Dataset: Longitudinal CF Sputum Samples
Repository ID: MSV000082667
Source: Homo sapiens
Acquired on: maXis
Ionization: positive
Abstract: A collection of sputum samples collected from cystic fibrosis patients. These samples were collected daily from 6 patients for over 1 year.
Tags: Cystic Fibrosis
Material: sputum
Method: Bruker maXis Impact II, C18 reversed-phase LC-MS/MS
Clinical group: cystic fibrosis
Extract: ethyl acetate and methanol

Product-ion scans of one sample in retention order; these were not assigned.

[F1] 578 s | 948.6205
111.1154,"7"
184.0683,"15"
201.0866,"26"
219.1817,"7"
225.1120,"8"
257.1514,"100"
258.1659,"24"
259.1686,"21"
260.1705,"17"
295.1556,"10"
311.2249,"7"
471.2475,"16"
472.2393,"8"
479.3311,"11"
518.4214,"8"
523.2592,"9"
527.2977,"12"
545.3960,"12"
546.3038,"8"
579.3201,"9"
579.3621,"8"
583.3514,"8"
605.5581,"8"
633.2981,"7"
636.3972,"8"
689.3317,"17"
690.3377,"9"
727.4044,"7"
745.4069,"23"
746.3996,"16"
783.4391,"11"
784.4475,"11"
801.4438,"13"
802.4543,"14"
841.5263,"7"
891.6125,"13"

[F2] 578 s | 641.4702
103.0729,"6"
129.0398,"7"
189.1504,"6"
191.1691,"6"
199.1139,"8"
204.1464,"7"
207.1400,"12"
216.1376,"27"
217.1230,"15"
218.1534,"12"
223.0914,"23"
232.1371,"8"
233.1202,"6"
234.1500,"43"
235.1318,"23"
244.1355,"10"
245.1139,"7"
252.1567,"7"
253.1463,"15"
260.1365,"13"
262.1414,"48"
263.1414,"8"
278.1425,"33"
279.1402,"6"
280.1538,"100"
281.1563,"32"
298.1647,"45"
299.1630,"6"
335.1955,"9"
340.1703,"7"
390.2390,"6"
393.2966,"6"
477.3158,"44"
478.3204,"11"
479.3202,"6"
584.3965,"14"

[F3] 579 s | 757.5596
124.9972,"1"
184.0714,"100"
185.0742,"4"
190.1697,"1"
313.2727,"2"
337.2715,"7"
338.2799,"2"
339.2883,"19"
340.2912,"5"
361.2687,"2"
363.2845,"6"
364.2663,"1"
364.2914,"2"
365.3036,"3"
389.3028,"2"
390.3077,"4"
391.3086,"2"
416.2919,"2"
417.2966,"2"
418.3075,"5"
419.3108,"2"
420.3260,"2"
575.5090,"1"
612.5390,"3"
613.5536,"20"
614.5596,"8"
615.5693,"7"
616.5759,"2"
617.5858,"3"
618.5897,"1"
619.6163,"2"
697.4748,"3"
753.5636,"2"
754.5571,"10"
755.5577,"6"
757.5551,"10"

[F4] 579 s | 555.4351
91.0611,"4"
119.0869,"4"
121.0953,"3"
124.1070,"5"
135.0823,"4"
147.1181,"7"
148.0832,"3"
151.0373,"6"
156.1104,"4"
162.1248,"5"
163.1083,"8"
165.1166,"4"
179.1036,"4"
180.1343,"7"
190.1196,"25"
191.1292,"6"
192.1342,"5"
195.1324,"4"
197.0770,"11"
206.1168,"10"
208.1339,"26"
209.1358,"5"
216.0977,"10"
218.1218,"7"
234.1092,"25"
235.1152,"5"
236.1259,"49"
236.1615,"3"
252.1185,"8"
254.1352,"100"
255.1432,"5"
272.1442,"4"
307.1454,"4"
334.1258,"10"
402.2672,"3"
446.2463,"11"

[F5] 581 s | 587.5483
104.1042,"10"
115.9632,"6"
136.0515,"6"
179.1034,"8"
184.0716,"8"
199.0513,"5"
213.0455,"8"
240.1023,"4"
244.2009,"4"
255.1176,"5"
360.2022,"5"
365.1805,"4"
370.2454,"6"
469.4263,"4"
529.4303,"6"
533.4222,"4"
553.2210,"4"
585.4012,"4"
585.4589,"4"
587.5480,"100"

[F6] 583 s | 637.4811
218.1148,"16"
223.1435,"41"
234.1505,"17"
251.1337,"40"
260.1307,"17"
262.1878,"15"
268.3053,"15"
269.1479,"29"
270.1492,"15"
280.1537,"30"
289.1874,"48"
290.1961,"27"
298.1665,"13"
311.1528,"24"
317.1852,"65"
318.1894,"45"
322.1615,"13"
335.1974,"88"
336.2049,"20"
353.2060,"77"
363.2627,"100"
364.2663,"21"
381.2781,"53"
395.2889,"21"
413.2301,"14"
423.2830,"78"
424.2936,"18"
441.2972,"21"
465.3299,"36"
466.3462,"18"
477.3206,"37"
479.3602,"14"
525.3511,"14"
553.4139,"56"
577.4601,"25"
637.4761,"30"

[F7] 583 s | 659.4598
109.0992,"3"
123.0799,"3"
123.0976,"3"
125.0732,"3"
184.0718,"5"
224.1853,"3"
225.1366,"3"
246.0998,"3"
265.2752,"6"
269.1529,"9"
270.0850,"3"
279.2413,"3"
280.2628,"3"
301.1765,"2"
302.7812,"3"
306.2019,"3"
333.1393,"6"
334.1507,"3"
375.1849,"3"
383.2781,"2"
399.2129,"3"
417.2704,"10"
425.2951,"3"
438.3245,"2"
443.3234,"3"
446.2278,"3"
463.2679,"4"
493.2921,"3"
543.3603,"2"
547.3264,"8"
551.3130,"3"
578.4594,"3"
599.4407,"11"
600.4359,"9"
601.4874,"3"
659.4578,"100"

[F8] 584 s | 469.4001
94.0622,"5"
109.0985,"10"
112.0507,"6"
119.0832,"4"
121.0991,"9"
133.1006,"5"
136.1096,"100"
137.1114,"11"
138.0996,"4"
139.1115,"5"
150.0890,"52"
155.1059,"15"
155.1338,"6"
164.1056,"68"
165.0507,"8"
165.1104,"5"
165.1284,"5"
168.0984,"36"
169.1059,"5"
182.1155,"59"
183.1185,"5"
192.1015,"30"
200.1291,"29"
200.9688,"5"
201.1305,"10"
210.1114,"83"
212.2448,"6"
225.1618,"4"
228.1224,"83"
229.1190,"8"
249.0658,"5"
291.1685,"5"
321.1534,"5"
340.2401,"5"
356.1412,"4"
467.3643,"5"

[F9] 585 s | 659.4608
184.0758,"3"
185.0724,"3"
186.1355,"4"
203.1824,"3"
223.1080,"3"
223.1403,"3"
269.1581,"4"
270.0903,"3"
282.2822,"3"
283.2667,"3"
306.1258,"4"
313.1803,"3"
333.1467,"8"
334.1231,"5"
335.2706,"8"
336.2686,"5"
345.1833,"3"
353.2063,"7"
354.2048,"3"
361.7215,"4"
381.2762,"4"
417.2705,"11"
444.3137,"4"
447.2676,"6"
463.2781,"5"
465.3232,"11"
467.3374,"3"
487.3093,"7"
547.3362,"12"
548.3320,"4"
575.4515,"4"
577.4612,"7"
578.4738,"5"
599.4417,"29"
600.4412,"16"
659.4596,"100"

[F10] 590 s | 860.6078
184.0717,"91"
185.0754,"14"
186.0730,"4"
207.9945,"2"
250.2520,"8"
256.2632,"3"
262.2509,"100"
263.2523,"18"
280.2616,"12"
281.2634,"2"
325.2090,"1"
362.2702,"2"
389.2975,"2"
474.3699,"1"
475.3726,"1"
488.4787,"7"
489.4912,"4"
500.4836,"19"
501.4870,"5"
502.4908,"4"
518.4907,"87"
519.4965,"31"
520.4975,"8"
521.5016,"3"
603.5295,"2"
677.5433,"3"
680.5410,"3"
719.6252,"1"
801.5331,"1"
842.5950,"18"
843.6029,"8"
856.7110,"3"
857.7223,"7"
858.5939,"2"
858.7200,"4"
860.6179,"1"

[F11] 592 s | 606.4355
149.0940,"10"
152.1091,"4"
161.1321,"8"
172.1148,"5"
177.0878,"5"
178.0917,"4"
189.1229,"7"
190.1248,"8"
199.1033,"5"
216.1363,"5"
217.1217,"37"
230.1521,"9"
234.1526,"5"
235.1312,"20"
236.1383,"4"
258.1466,"32"
259.1574,"8"
262.1399,"5"
276.1588,"100"
277.1630,"17"
295.1903,"4"
321.1716,"5"
322.1610,"63"
323.1665,"8"
336.1810,"57"
337.1868,"16"
338.1891,"6"
340.1730,"4"
364.1782,"13"
382.1861,"14"
434.2882,"39"
435.2923,"16"
435.3288,"6"
494.3141,"16"
495.3165,"4"
606.4341,"33"

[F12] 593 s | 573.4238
98.9883,"10"
149.0601,"13"
151.0704,"11"
169.0488,"17"
170.0955,"9"
177.0485,"9"
177.0860,"96"
178.0918,"13"
179.0724,"11"
184.0767,"15"
185.0739,"12"
193.0452,"19"
193.1183,"24"
195.0670,"22"
197.0768,"14"
223.0578,"19"
223.0967,"15"
231.1313,"9"
239.0482,"24"
241.0733,"21"
247.1026,"36"
248.0974,"17"
265.1195,"11"
265.1795,"17"
293.1687,"10"
309.1973,"31"
331.2386,"16"
351.1787,"9"
359.2328,"22"
378.2504,"13"
402.4082,"11"
427.2969,"18"
461.2973,"55"
462.3034,"13"
512.3770,"11"
573.4259,"100"

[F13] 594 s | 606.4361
93.0667,"3"
149.0958,"5"
173.1385,"4"
177.0924,"4"
189.1219,"8"
190.1222,"16"
201.1254,"4"
207.1361,"6"
217.1221,"30"
218.1237,"5"
235.1314,"39"
236.1385,"4"
258.1471,"61"
259.1478,"16"
276.1583,"100"
277.1610,"22"
294.1694,"8"
304.1565,"9"
305.1525,"4"
318.1673,"3"
322.1653,"80"
323.1652,"16"
324.1706,"6"
336.1823,"54"
337.1846,"7"
340.1729,"4"
364.1677,"16"
364.2093,"5"
365.1764,"12"
382.1836,"11"
383.1850,"7"
434.2908,"36"
435.2953,"16"
448.3215,"4"
494.3027,"12"
606.4335,"78"

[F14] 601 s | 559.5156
115.0754,"4"
194.1921,"5"
201.8283,"4"
219.1137,"4"
227.0155,"4"
254.1380,"4"
256.2310,"3"
279.1511,"5"
300.0117,"3"
309.0663,"4"
311.3086,"7"
359.3625,"3"
364.2522,"3"
410.2073,"4"
465.2367,"4"
489.4565,"5"
516.3190,"4"
540.4990,"4"
556.5029,"3"
557.4393,"94"
559.5178,"100"

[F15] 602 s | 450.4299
91.0479,"3"
97.0621,"3"
97.0997,"4"
102.0876,"17"
103.0934,"3"
109.1031,"3"
149.0191,"4"
151.0710,"3"
171.1160,"4"
190.1261,"3"
193.0825,"2"
215.1750,"3"
243.2086,"3"
308.2432,"4"
311.2927,"41"
312.2955,"9"
318.2277,"3"
368.3523,"100"
369.3502,"14"
369.4134,"4"
407.3346,"2"
447.3013,"3"
447.3843,"6"
448.2993,"3"
448.3834,"4"

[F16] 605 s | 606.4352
119.0853,"1"
175.1080,"3"
176.1102,"2"
188.1057,"1"
189.1245,"2"
191.1397,"1"
192.0628,"3"
206.0799,"3"
216.0641,"1"
216.1407,"3"
217.1256,"3"
230.1565,"3"
234.1519,"1"
235.1329,"2"
236.1375,"1"
244.1309,"1"
258.1481,"3"
262.1447,"4"
263.1228,"2"
276.1586,"42"
277.1643,"5"
280.1542,"3"
281.1597,"1"
304.1542,"21"
305.1543,"5"
322.1642,"100"
322.2247,"1"
323.1661,"20"
388.2846,"4"
416.2807,"4"
417.2813,"2"
434.2886,"23"
435.2932,"10"
546.4113,"5"
547.4202,"4"
606.4326,"10"

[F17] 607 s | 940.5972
184.0776,"2"
219.1758,"1"
227.0923,"1"
415.1796,"4"
416.1776,"3"
417.1877,"2"
471.2378,"4"
472.2457,"2"
473.2383,"3"
520.2805,"1"
527.2961,"3"
528.3078,"3"
529.3109,"3"
529.4414,"1"
580.3052,"2"
581.2275,"2"
582.2507,"2"
583.2430,"3"
584.3614,"2"
620.2970,"1"
638.3030,"1"
639.3059,"5"
641.4207,"2"
677.3611,"4"
694.3613,"2"
695.3658,"5"
732.4147,"1"
733.4271,"2"
734.4139,"3"
750.4326,"2"
751.4315,"4"
845.5548,"1"
937.5674,"2"
937.6182,"2"
938.5864,"3"
940.5981,"100"

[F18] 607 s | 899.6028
146.9751,"2"
168.0710,"2"
184.0714,"19"
219.1711,"9"
221.1400,"4"
261.1883,"2"
284.9927,"3"
320.1200,"2"
333.3030,"2"
385.2309,"2"
435.2445,"3"
530.4266,"2"
535.3853,"2"
681.4269,"2"
681.4639,"3"
717.6053,"2"
839.5972,"4"
842.6207,"3"
842.6970,"2"
895.9063,"2"
897.0990,"2"
899.6010,"100"

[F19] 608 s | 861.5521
155.0139,"7"
184.0729,"85"
185.0738,"12"
387.2858,"9"
389.3069,"7"
415.1762,"100"
415.2347,"8"
416.1792,"22"
418.1901,"9"
471.2402,"52"
472.2411,"20"
473.2419,"7"
527.2989,"50"
528.3052,"24"
529.3026,"15"
563.2273,"23"
564.2335,"7"
581.2385,"38"
582.2403,"16"
593.4050,"8"
604.5399,"7"
619.2733,"13"
620.2859,"8"
637.3032,"21"
675.3516,"11"
676.3481,"7"
677.3638,"7"
677.5410,"7"
731.4184,"7"
800.5248,"8"
803.5517,"7"
857.7182,"16"
858.5456,"9"
858.7197,"8"
859.5921,"7"
861.5421,"35"

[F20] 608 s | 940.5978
141.1623,"2"
265.1580,"2"
283.0837,"3"
289.1404,"2"
299.0082,"2"
322.1769,"2"
367.1502,"2"
404.2039,"5"
415.1744,"3"
416.1873,"4"
417.1893,"3"
464.2162,"2"
472.2405,"4"
472.3083,"2"
473.2417,"2"
528.2917,"2"
529.3022,"6"
530.3298,"3"
563.2201,"3"
581.2252,"3"
602.5850,"2"
603.6133,"2"
638.3016,"2"
639.3078,"3"
695.3748,"6"
696.3768,"3"
732.4145,"2"
735.4581,"3"
751.4314,"5"
752.4376,"2"
920.5347,"2"
926.6977,"3"
936.6520,"2"
937.5731,"8"
938.5775,"4"
940.6023,"100"

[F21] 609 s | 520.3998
107.0810,"2"
120.9646,"2"
121.0985,"2"
149.0953,"11"
150.0974,"3"
163.0741,"1"
163.1116,"3"
175.1115,"1"
181.1188,"2"
184.0731,"2"
188.1037,"1"
190.1201,"9"
191.1053,"21"
192.1065,"2"
193.1186,"1"
204.1416,"3"
208.0594,"2"
208.1323,"9"
209.1177,"6"
219.1027,"3"
232.1333,"11"
233.1313,"2"
236.1270,"2"
237.1070,"3"
250.1426,"100"
251.1483,"11"
260.1332,"3"
278.1366,"20"
279.1436,"3"
296.1466,"20"
297.1528,"4"
320.2547,"2"
363.2693,"1"
408.2709,"17"
409.2755,"2"
520.3991,"34"

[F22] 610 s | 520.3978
109.0964,"4"
135.1138,"4"
145.0993,"3"
148.1095,"4"
149.0930,"12"
157.0942,"6"
163.1094,"10"
181.1211,"8"
182.0797,"3"
184.0682,"4"
187.1441,"5"
188.1050,"7"
190.1197,"18"
191.1043,"32"
192.1105,"3"
204.1012,"4"
208.1318,"13"
209.1151,"15"
209.1418,"3"
214.1223,"4"
232.1316,"15"
237.1092,"4"
238.1153,"3"
250.1425,"100"
251.1468,"28"
252.1545,"3"
278.1378,"39"
279.1393,"7"
296.1494,"29"
297.1459,"5"
320.2542,"5"
362.2672,"4"
408.2731,"20"
409.2763,"5"
410.2814,"4"
520.3967,"47"

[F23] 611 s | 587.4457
149.0556,"1"
151.0353,"2"
162.1018,"1"
165.0526,"2"
167.0645,"2"
175.0324,"1"
177.0868,"100"
177.1195,"2"
178.0871,"10"
178.1297,"1"
183.0632,"1"
193.0486,"9"
193.1189,"23"
194.0518,"2"
194.1203,"5"
195.0629,"6"
203.1817,"2"
209.1499,"1"
211.0577,"13"
212.0599,"3"
213.0756,"14"
221.1123,"2"
237.1444,"3"
249.1467,"2"
267.1169,"2"
281.1697,"10"
282.2671,"1"
309.1988,"13"
310.1987,"3"
337.2334,"12"
338.2334,"3"
391.2775,"2"
399.2717,"2"
441.3186,"5"
469.3479,"3"
479.2607,"3"

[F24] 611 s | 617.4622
104.1055,"25"
119.0827,"4"
137.1299,"4"
149.1311,"4"
176.0906,"3"
177.0420,"4"
177.0862,"100"
178.0862,"9"
184.0775,"6"
193.1185,"30"
194.1253,"4"
219.0827,"5"
221.1116,"12"
235.1725,"5"
238.1411,"4"
265.1743,"21"
267.1938,"4"
273.1470,"4"
281.1761,"24"
286.1790,"3"
297.2831,"4"
309.2012,"30"
310.2074,"13"
314.1670,"6"
337.2296,"10"
338.2465,"6"
345.2138,"8"
346.2227,"3"
353.2345,"4"
373.2079,"6"
382.2638,"5"
397.2946,"4"
441.3200,"24"
442.3188,"6"
512.3342,"5"
615.4602,"13"

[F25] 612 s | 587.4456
121.0601,"5"
137.0600,"8"
139.1095,"7"
153.0920,"6"
165.0496,"9"
176.0369,"6"
177.0872,"100"
178.0938,"11"
183.0580,"10"
193.0461,"21"
193.1182,"66"
194.1306,"9"
209.1475,"7"
211.0584,"81"
211.1383,"6"
212.0738,"5"
213.0731,"15"
214.0810,"9"
221.1145,"6"
222.1140,"5"
223.1156,"4"
244.1219,"4"
267.1261,"6"
281.1753,"14"
282.2938,"6"
309.2032,"10"
325.2318,"7"
335.2278,"17"
337.2309,"21"
419.2372,"6"
441.3162,"25"
442.3144,"6"
469.3374,"6"
470.3513,"5"
531.3569,"6"
587.4464,"7"

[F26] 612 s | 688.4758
98.9824,"3"
132.0887,"3"
155.0672,"3"
162.0867,"3"
179.1068,"4"
181.0807,"3"
184.0724,"30"
188.1393,"4"
189.1660,"3"
215.1645,"3"
225.1095,"4"
249.1131,"4"
251.0892,"17"
253.1041,"8"
259.1330,"3"
260.1294,"4"
263.1668,"3"
265.1736,"4"
267.1498,"3"
269.1026,"4"
273.2067,"3"
291.2094,"3"
308.1478,"8"
309.1586,"7"
324.2507,"3"
337.2354,"3"
354.3799,"3"
505.3219,"3"
516.3400,"4"
572.3943,"3"
576.3518,"4"
577.3462,"3"
628.4524,"8"
628.7543,"3"
686.4540,"20"
688.4781,"100"

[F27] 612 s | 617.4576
93.0671,"10"
104.0997,"7"
177.0853,"100"
178.1107,"9"
184.0735,"12"
193.1178,"26"
194.1171,"6"
204.1468,"7"
211.0569,"8"
213.1009,"7"
224.0938,"10"
233.1490,"7"
265.1787,"17"
281.1682,"11"
286.1833,"7"
287.1776,"5"
289.2316,"10"
296.1814,"6"
309.2020,"25"
336.1775,"6"
337.2275,"14"
345.2126,"10"
346.2162,"8"
350.1974,"6"
361.2671,"7"
369.2180,"6"
381.2522,"12"
441.3156,"19"
442.3154,"7"
463.3499,"8"
469.3501,"7"
555.3682,"6"
556.3918,"7"
615.4818,"8"
617.4648,"8"

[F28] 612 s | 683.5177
125.1246,"4"
149.1275,"5"
151.0376,"6"
184.0735,"8"
216.1350,"6"
217.1827,"4"
234.1444,"7"
241.0988,"4"
244.1412,"6"
251.0898,"12"
262.1445,"9"
263.1358,"8"
263.2333,"6"
280.1519,"17"
288.1219,"17"
290.1434,"15"
291.1603,"4"
300.2879,"4"
306.1301,"13"
308.1479,"100"
309.1525,"14"
321.1714,"4"
324.1458,"4"
337.2686,"5"
346.2000,"7"
362.1991,"5"
364.2086,"14"
382.2233,"8"
413.2006,"4"
430.2946,"4"
439.2847,"4"
474.3204,"4"
574.4272,"6"
575.3290,"5"
680.4401,"8"
681.5142,"4"

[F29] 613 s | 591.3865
147.0406,"5"
165.0640,"13"
167.0651,"13"
177.0858,"18"
183.0593,"7"
184.0728,"13"
191.1795,"6"
193.0470,"9"
211.0585,"28"
212.0697,"7"
269.1445,"12"
280.1579,"5"
286.1273,"6"
307.1151,"14"
309.1991,"9"
327.3397,"9"
335.2168,"13"
337.2391,"5"
338.2365,"8"
352.3192,"6"
354.1996,"7"
367.1464,"6"
383.3364,"6"
419.2311,"12"
419.2681,"6"
474.3339,"7"
480.2565,"9"
481.2763,"5"
483.2530,"9"
531.3607,"22"
532.3601,"12"
533.4232,"6"
561.3468,"7"
572.5005,"6"
588.5497,"17"
591.3870,"100"

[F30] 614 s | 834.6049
135.1141,"2"
146.9806,"5"
184.0720,"100"
184.1127,"4"
185.0737,"7"
186.0743,"2"
341.3200,"2"
361.2730,"19"
362.2759,"5"
474.3720,"5"
475.3711,"2"
484.2789,"2"
550.3267,"2"
627.5164,"2"
647.5065,"9"
648.5038,"6"
649.5095,"2"
651.5367,"5"
652.5283,"2"
653.5763,"2"
654.5602,"3"
749.5034,"2"
772.4822,"3"
772.5380,"2"
773.4976,"2"
775.5269,"3"
776.5621,"2"
777.5353,"2"
777.6124,"2"
778.5845,"3"
779.5542,"2"
830.5674,"3"
831.5757,"5"
831.7125,"2"
832.5973,"2"
834.6061,"12"

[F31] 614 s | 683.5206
117.0906,"4"
121.1029,"3"
149.1295,"2"
153.0489,"3"
193.0800,"3"
216.1335,"5"
217.1511,"2"
234.1587,"3"
244.1338,"13"
251.0920,"7"
261.1141,"3"
262.1420,"15"
263.1325,"3"
263.1550,"6"
272.1192,"4"
275.2032,"3"
278.1327,"3"
280.1501,"5"
282.1565,"3"
285.0124,"2"
288.1255,"5"
290.1383,"24"
302.1369,"3"
306.1336,"15"
308.1487,"100"
309.1485,"13"
364.2057,"9"
365.2130,"4"
382.2212,"5"
395.1991,"2"
404.2933,"4"
438.2900,"2"
438.5026,"3"
509.3001,"2"
600.4429,"2"
626.4375,"3"

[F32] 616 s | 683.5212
86.0923,"1"
175.1314,"2"
177.1602,"2"
189.1344,"2"
190.1551,"2"
205.0826,"2"
215.1052,"2"
216.1412,"3"
234.1490,"6"
244.1312,"18"
251.0896,"13"
252.1576,"2"
253.1116,"2"
262.1423,"12"
263.1439,"4"
272.1260,"5"
280.1505,"6"
281.1024,"2"
288.1231,"10"
290.1399,"10"
291.1465,"3"
306.1346,"4"
307.1377,"2"
308.1483,"100"
309.1537,"12"
310.1589,"2"
324.1549,"2"
326.1611,"7"
362.1928,"3"
364.2076,"3"
380.1987,"2"
382.2205,"2"
383.2191,"2"
519.3699,"2"
628.4515,"2"
680.4561,"2"

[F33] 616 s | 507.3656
168.1094,"10"
189.0849,"6"
248.1007,"7"
292.2062,"5"
305.2055,"7"
339.1791,"8"
395.2360,"9"
396.2317,"9"
505.3879,"6"
505.4669,"7"
507.3683,"100"

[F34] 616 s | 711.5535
87.1028,"1"
104.1044,"2"
124.9971,"3"
137.1010,"1"
146.9786,"3"
184.0727,"100"
185.0756,"24"
185.1159,"1"
186.0763,"13"
187.0752,"3"
221.0800,"2"
251.1471,"2"
262.1443,"3"
308.1493,"3"
308.1757,"2"
326.1535,"1"
332.1884,"2"
337.2706,"3"
339.2757,"1"
375.2821,"1"
376.1786,"2"
382.2290,"1"
481.3415,"1"
514.4577,"1"
534.3506,"1"
552.3329,"1"
566.5524,"1"
614.5556,"2"
648.4167,"1"
707.4852,"2"
707.5359,"3"
707.6372,"1"
708.4405,"2"
708.5514,"9"
709.4706,"1"
709.5468,"3"

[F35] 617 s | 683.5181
161.0613,"3"
197.0736,"3"
216.1353,"9"
217.1367,"8"
218.1176,"3"
218.1533,"4"
229.1813,"3"
234.1474,"9"
244.1326,"15"
246.1483,"3"
248.0845,"3"
248.1252,"4"
251.0894,"11"
260.1302,"4"
262.1392,"28"
263.1463,"4"
269.0763,"3"
271.1087,"4"
273.1401,"3"
278.1280,"4"
280.1521,"21"
290.1382,"21"
301.2886,"3"
306.1303,"10"
308.1477,"100"
309.1530,"35"
318.2113,"3"
326.1615,"23"
327.1412,"3"
354.2176,"3"
362.2149,"3"
364.2064,"6"
420.2821,"3"
519.3720,"8"
575.3292,"3"
624.4847,"3"

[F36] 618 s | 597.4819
90.0537,"4"
117.0831,"4"
156.0689,"4"
163.1076,"6"
174.1298,"4"
178.0476,"4"
178.1176,"5"
190.1201,"10"
191.1049,"6"
191.1235,"4"
192.1068,"4"
192.1361,"16"
218.1220,"4"
219.1192,"4"
220.0908,"14"
220.1504,"4"
225.0758,"11"
236.1261,"21"
238.1094,"4"
238.1360,"7"
254.1385,"5"
262.1045,"22"
263.1082,"12"
264.1204,"100"
265.1255,"16"
280.1120,"6"
282.1359,"6"
282.1478,"7"
283.1292,"6"
300.1492,"4"
314.2097,"4"
338.1956,"6"
376.1738,"9"
488.2931,"8"
489.2952,"5"
594.7069,"6"

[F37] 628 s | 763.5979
86.0967,"1"
124.9986,"1"
146.9829,"5"
155.1823,"1"
164.0069,"2"
184.0722,"100"
185.0747,"10"
186.0754,"5"
345.2178,"2"
524.3572,"1"
561.5280,"1"
577.5083,"2"
583.4990,"2"
623.5163,"1"
625.5226,"2"
627.5251,"1"
705.4954,"2"
707.5020,"7"
708.4977,"2"
759.5665,"2"
760.5861,"5"
761.5798,"1"

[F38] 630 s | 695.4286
86.0944,"8"
153.1329,"7"
164.0071,"5"
191.0633,"8"
240.1575,"6"
275.1329,"4"
280.2616,"4"
285.1875,"6"
295.1398,"12"
317.1276,"8"
335.1954,"4"
353.9551,"5"
369.2820,"5"
391.2072,"5"
391.2558,"5"
425.3270,"6"
444.3887,"5"
465.1885,"4"
467.3542,"5"
514.4376,"5"
514.4745,"17"
515.4735,"7"
577.5244,"4"
638.4244,"6"
638.4900,"9"
653.4330,"7"
692.4976,"4"
693.4758,"6"
695.4297,"100"

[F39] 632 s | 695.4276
146.9773,"4"
184.0714,"7"
242.1048,"5"
253.0981,"4"
294.1271,"5"
299.0567,"4"
320.1541,"5"
323.1586,"4"
352.2557,"5"
377.2129,"4"
391.2729,"6"
392.2652,"5"
435.1801,"5"
488.7857,"5"
493.4958,"4"
514.4478,"9"
515.4633,"8"
515.5359,"4"
533.4280,"4"
544.4296,"6"
552.5129,"5"
575.5041,"5"
638.4453,"13"
639.4785,"6"
692.6057,"4"
693.4933,"6"
695.4315,"100"

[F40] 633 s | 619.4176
111.0527,"9"
114.0667,"7"
133.0993,"7"
181.0831,"10"
189.1154,"6"
195.0676,"6"
195.0910,"9"
222.0754,"7"
236.2327,"12"
238.0947,"6"
239.0833,"10"
245.1193,"8"
264.2760,"6"
273.1795,"7"
277.2590,"6"
279.1567,"9"
311.3098,"8"
329.2103,"7"
361.2371,"12"
477.9841,"6"
501.4898,"9"
507.2928,"10"
508.2872,"11"
518.3895,"10"
575.7311,"8"
616.4569,"6"
617.3976,"7"
619.4184,"100"
